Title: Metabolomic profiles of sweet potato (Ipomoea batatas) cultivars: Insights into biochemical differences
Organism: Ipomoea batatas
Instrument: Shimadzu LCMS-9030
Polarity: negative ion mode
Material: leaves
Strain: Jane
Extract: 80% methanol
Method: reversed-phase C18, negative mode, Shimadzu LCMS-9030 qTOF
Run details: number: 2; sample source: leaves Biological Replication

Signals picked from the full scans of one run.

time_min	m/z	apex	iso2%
3.54	354.690	9.5e2	-
3.54	487.241	9.4e2	-
3.55	452.006	1.6e3	-
3.55	354.411	1.2e3	-
3.55	354.187	1.1e3	-
3.55	752.152	1.1e3	-
3.55	648.185	1.0e3	-
3.55	353.399	9.7e2	-
3.55	733.141	2.6e3	40
3.55	353.678	1.2e3	-
3.55	505.157	1.6e3	-
3.55	243.172	1.1e3	-
3.56	663.141	2.1e3	-
3.56	659.203	1.4e3	-
3.56	353.389	1.3e3	-
3.56	387.127	1.2e3	-
3.56	382.115	3.5e3	-
3.56	784.152	3.2e3	-
3.56	354.302	2.1e3	-
3.56	435.070	1.6e3	-
3.56	756.178	9.8e2	-
3.56	838.199	1.6e3	-
3.56	599.202	1.2e3	-
3.56	907.191	1.0e3	-
3.57	404.150	2.8e3	-
3.57	715.132	2.2e3	-
3.57	267.066	1.7e3	-
3.57	738.168	1.2e3	-
3.57	663.176	9.8e2	-
3.58	407.169	2.3e3	-
3.58	631.134	1.5e3	-
3.58	837.192	1.2e3	-
3.58	269.082	2.3e3	-
3.58	336.109	2.1e3	-
3.58	441.095	1.6e3	-
3.58	692.172	9.5e2	-
3.58	430.141	9.3e2	-
3.58	393.039	2.0e3	-
3.58	395.036	1.4e3	-
3.58	533.234	1.2e3	-
